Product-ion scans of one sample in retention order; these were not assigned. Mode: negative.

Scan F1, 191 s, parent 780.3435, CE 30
MZ|rel_int
706.312|100
706.259|4
677.234|20
548.294|4
535.235|16
466.337|4
299.006|26
217.004|34
148.006|2

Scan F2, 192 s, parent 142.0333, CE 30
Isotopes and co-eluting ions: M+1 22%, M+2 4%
MZ|rel_int
59.014|100

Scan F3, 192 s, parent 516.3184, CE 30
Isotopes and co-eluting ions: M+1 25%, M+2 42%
MZ|rel_int
466.329|100
464.311|4

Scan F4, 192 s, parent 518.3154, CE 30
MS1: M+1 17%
MZ|rel_int
468.338|10
466.328|100

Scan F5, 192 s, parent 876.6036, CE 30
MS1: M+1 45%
MZ|rel_int
876.612|16
395.254|100

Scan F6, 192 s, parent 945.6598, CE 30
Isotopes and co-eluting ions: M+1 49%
MZ|rel_int
945.656|13
464.313|100

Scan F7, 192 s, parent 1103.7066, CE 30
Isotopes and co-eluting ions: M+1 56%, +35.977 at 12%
MZ|rel_int
1103.722|51
1043.777|11
1043.711|74
1043.674|100
1043.635|25
984.614|10
972.617|14
945.642|10
865.519|19
858.613|16
622.377|14
622.351|41
622.296|16
548.332|29
548.296|18
464.326|16
464.303|18
141.016|22

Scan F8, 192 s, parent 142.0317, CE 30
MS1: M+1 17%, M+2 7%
MZ|rel_int
60.023|67
59.016|100

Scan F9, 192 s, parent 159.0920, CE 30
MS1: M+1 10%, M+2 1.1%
MZ|rel_int
159.088|20
129.060|14
123.903|27
116.937|9
99.927|16
97.019|20
71.037|3
69.033|17
59.012|100

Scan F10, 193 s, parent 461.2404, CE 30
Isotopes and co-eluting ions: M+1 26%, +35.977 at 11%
MZ|rel_int
431.234|74
431.196|31
417.217|100
339.234|5
255.233|54
187.114|20
148.041|11
89.026|8

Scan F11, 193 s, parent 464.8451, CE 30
MZ|rel_int
429.269|31
421.266|14
404.262|62
403.257|100
399.255|14
385.239|22
196.036|11
140.013|83
78.959|48

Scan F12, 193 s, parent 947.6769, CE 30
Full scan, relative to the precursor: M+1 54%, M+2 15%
MZ|rel_int
947.685|27
466.329|100

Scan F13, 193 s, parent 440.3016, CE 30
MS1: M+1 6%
MZ|rel_int
440.305|100
379.253|2
379.240|3
228.953|2
228.150|4
226.134|2
225.945|3
224.817|2
224.211|4
224.022|3
223.755|2
222.278|4
222.075|2
221.269|3
221.243|4
141.020|5
140.014|5
78.966|1

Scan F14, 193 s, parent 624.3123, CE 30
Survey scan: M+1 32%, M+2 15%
MZ|rel_int
564.295|100
550.312|4
477.252|2
466.330|6
237.982|6
178.941|3
143.072|2

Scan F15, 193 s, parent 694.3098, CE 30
MZ|rel_int
694.301|38
587.289|100
564.300|58
433.211|51
61.989|52

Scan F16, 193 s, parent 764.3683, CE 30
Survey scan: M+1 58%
MZ|rel_int
704.286|13
690.334|100
682.262|16
630.312|6
519.251|6
283.031|2
201.023|5

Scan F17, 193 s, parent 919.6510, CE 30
MZ|rel_int
919.641|13
438.295|100

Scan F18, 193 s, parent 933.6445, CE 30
MZ|rel_int
933.648|4
467.325|3
466.328|100
452.270|5
438.304|3

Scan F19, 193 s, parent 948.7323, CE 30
MZ|rel_int
467.331|92
466.330|100
465.324|2

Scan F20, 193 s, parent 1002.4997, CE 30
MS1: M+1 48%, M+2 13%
MZ|rel_int
1002.512|100
942.522|1
61.989|5

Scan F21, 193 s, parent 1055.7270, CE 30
MZ|rel_int
1055.742|100
1019.750|4
1019.706|1
1002.503|12
1002.466|1

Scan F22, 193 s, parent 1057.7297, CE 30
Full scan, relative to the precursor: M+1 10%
MZ|rel_int
1057.743|100
1055.767|2
1055.736|4
116.922|1

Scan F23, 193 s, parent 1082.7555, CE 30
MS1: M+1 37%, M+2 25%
MZ|rel_int
1082.757|100
1022.558|1
1022.544|3
904.481|1

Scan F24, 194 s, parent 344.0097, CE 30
MZ|rel_int
202.025|100
201.021|57
168.070|12
158.034|24
157.036|12
140.029|22
138.060|25
59.014|61

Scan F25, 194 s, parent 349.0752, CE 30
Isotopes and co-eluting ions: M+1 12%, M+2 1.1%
MZ|rel_int
349.078|16
289.061|23
289.045|9
248.977|16
174.016|100
155.030|10
127.005|9
113.996|36
112.995|5
102.032|3
71.017|6
57.977|5

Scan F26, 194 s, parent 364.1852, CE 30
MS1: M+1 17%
MZ|rel_int
164.072|13
116.070|32
61.988|100

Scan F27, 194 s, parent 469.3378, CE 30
MZ|rel_int
469.331|100
433.266|7
433.243|30
408.292|9
406.140|7
376.154|5
309.098|6
275.109|4
263.057|6
231.034|5
148.041|7
145.012|4
140.012|4
112.987|1
87.058|4
75.024|3
61.988|6

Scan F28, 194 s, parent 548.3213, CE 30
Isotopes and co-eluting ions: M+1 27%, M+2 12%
MZ|rel_int
548.318|92
518.259|10
512.334|6
488.296|2
486.289|11
485.316|5
466.378|3
466.330|100
405.275|3
224.003|3
222.007|5
162.962|2

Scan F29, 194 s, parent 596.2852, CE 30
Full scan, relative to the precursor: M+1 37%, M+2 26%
MZ|rel_int
536.306|4
536.267|100
522.384|8
237.980|9
178.944|4

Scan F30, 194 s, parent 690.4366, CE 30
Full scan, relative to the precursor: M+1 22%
MZ|rel_int
630.348|29
627.151|4
616.428|8
616.398|4
598.389|100
584.383|30
584.363|22
548.327|38
539.314|85
536.235|4
513.298|63
379.293|16
365.262|38
361.292|9
361.268|3
347.259|53
72.994|18

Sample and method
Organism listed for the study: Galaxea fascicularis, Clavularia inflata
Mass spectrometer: ABI Sciex 6600 TripleTOF
Run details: treatment: heat stress (33 °C); method: HILIC, negative mode; time: 72 h; material: whole coral holobiont; chromatography: HILIC; ACQUITY UPLC BEH Amide (100 x 2.1mm,1.7um)
Project: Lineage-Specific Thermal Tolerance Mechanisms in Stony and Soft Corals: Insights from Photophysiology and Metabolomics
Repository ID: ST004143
